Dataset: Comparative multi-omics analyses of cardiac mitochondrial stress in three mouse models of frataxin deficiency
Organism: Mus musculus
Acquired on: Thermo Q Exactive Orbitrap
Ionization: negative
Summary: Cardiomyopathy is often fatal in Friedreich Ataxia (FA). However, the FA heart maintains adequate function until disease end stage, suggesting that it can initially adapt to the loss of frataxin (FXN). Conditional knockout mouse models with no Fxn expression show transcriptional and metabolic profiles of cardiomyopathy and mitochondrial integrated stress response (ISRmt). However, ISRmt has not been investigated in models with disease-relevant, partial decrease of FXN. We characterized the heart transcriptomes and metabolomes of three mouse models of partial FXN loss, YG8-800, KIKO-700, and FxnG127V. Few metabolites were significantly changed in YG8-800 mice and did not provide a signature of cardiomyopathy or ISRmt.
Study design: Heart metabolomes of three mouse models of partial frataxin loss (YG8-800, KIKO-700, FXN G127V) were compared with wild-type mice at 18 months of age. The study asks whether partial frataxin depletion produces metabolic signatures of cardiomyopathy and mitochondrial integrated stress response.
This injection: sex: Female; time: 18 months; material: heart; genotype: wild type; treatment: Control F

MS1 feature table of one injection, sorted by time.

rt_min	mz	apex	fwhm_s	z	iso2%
9.39	200.056	2.0e4	17	-	-
9.39	146.908	1.8e4	18	-	-
9.41	239.040	1.0e5	17	-	-
9.41	149.988	4.0e4	72	-	-
9.41	115.023	2.3e4	29	-	-
9.43	244.067	1.7e5	18	-	-
9.43	219.977	4.4e4	31	-	-
9.43	420.144	4.2e4	13	-	-
9.43	159.041	3.4e4	16	-	-
9.43	117.929	3.1e4	48	-	-
9.43	173.045	3.1e4	107	-	-
9.43	116.043	2.5e4	40	-	-
9.43	139.023	2.2e4	41	-	-
9.43	245.043	1.9e4	16	-	-
9.45	110.001	2.3e4	36	-	-
9.45	320.093	2.3e4	20	-	-
9.45	263.035	2.2e4	29	-	-
9.45	316.116	1.8e4	11	-	-
9.47	114.936	1.3e5	13	-	-
9.47	318.096	6.0e4	20	-	-
9.47	383.114	4.3e4	14	-	-
9.47	417.571	3.9e4	39	-	-
9.47	241.093	2.9e4	16	-	-
9.47	123.045	2.9e4	84	-	-
9.47	168.033	2.7e4	10	-	-
9.47	356.964	2.2e4	27	-	-
9.47	186.041	2.0e4	20	-	-
9.50	282.119	5.2e4	19	-	-
9.50	89.030	2.7e4	10	-	-
9.50	342.140	2.6e4	13	-	-
9.50	179.071	2.4e4	23	-	-
9.50	162.077	2.2e4	20	-	-
9.50	177.055	2.0e4	26	-	-
9.50	140.072	1.8e4	15	-	-
9.50	183.041	1.6e4	8	-	-
9.52	128.010	3.0e4	78	-	-
9.52	199.097	2.9e4	75	-	-
9.52	149.010	2.0e4	33	-	-
9.52	113.026	1.8e4	29	-	-
9.54	345.115	4.6e4	19	-	-
9.54	175.072	4.4e4	13	-	-
9.56	144.981	2.2e4	30	-	-
9.56	145.041	2.2e4	26	-	-
9.56	222.077	2.0e4	24	-	-
9.56	195.066	1.9e4	26	-	-
9.58	125.900	3.9e4	20	-	-
9.58	244.985	2.2e4	33	-	-
9.58	185.045	2.0e4	20	-	-
9.58	127.897	1.9e4	26	-	-
9.58	204.088	1.9e4	8	-	-
9.58	132.868	1.7e4	13	-	-
9.60	164.039	1.5e5	13	-	-
9.60	194.906	6.7e4	26	-	-
9.60	160.061	4.1e4	20	-	-
9.60	266.006	2.3e4	9	-	-
9.60	305.023	2.2e4	25	-	-
9.60	209.066	2.0e4	13	-	-
9.60	152.071	1.9e4	14	-	-
9.62	152.996	1.3e5	62	-	-
9.62	130.042	5.7e4	27	-	-
9.62	302.073	4.9e4	14	-	-
9.62	135.895	4.4e4	19	-	-
9.62	330.059	3.2e4	14	-	-
9.62	277.047	2.7e4	8	-	-
9.62	106.041	2.0e4	28	-	-
9.64	136.891	9.7e4	25	-	-
9.64	135.031	7.8e4	9	-	-
9.64	161.024	3.4e4	125	-	-
9.64	208.934	2.3e4	20	-	-
9.64	211.097	2.1e4	16	-	-
9.64	82.972	2.0e4	25	-	-
9.64	198.077	1.9e4	14	-	-
9.66	391.571	7.8e4	11	-	-
9.66	357.078	3.5e4	13	-	-
9.66	188.035	2.4e4	70	-	-
9.66	235.953	2.2e4	13	-	-
9.66	149.036	2.1e4	18	-	-
9.66	231.087	1.6e4	6	-	-
9.69	806.131	6.8e4	10	-	-
9.69	275.054	5.2e4	13	-	-
9.71	112.987	6.6e4	20	-	-
9.71	138.028	2.6e4	40	-	-
9.71	118.005	2.3e4	33	-	-
9.71	112.990	2.2e4	18	-	-
9.71	128.018	2.0e4	34	-	-
9.71	191.035	1.9e4	21	-	-
9.73	114.936	1.3e5	67	-	-
9.73	121.040	2.7e4	23	-	-
9.73	109.008	2.2e4	11	-	-
9.73	83.014	1.8e4	6	-	-
9.73	119.039	1.8e4	9	-	-
9.75	163.061	5.6e4	14	-	-
9.75	294.069	4.3e4	16	-	-
9.75	177.048	2.5e4	6	-	-
9.77	188.021	1.3e5	11	-	-
9.77	215.039	1.1e5	6	-	-
9.77	190.018	3.4e4	10	-	-
9.77	370.068	2.2e4	6	-	-
9.77	175.051	1.9e4	29	-	-
9.77	100.012	1.9e4	9	-	-
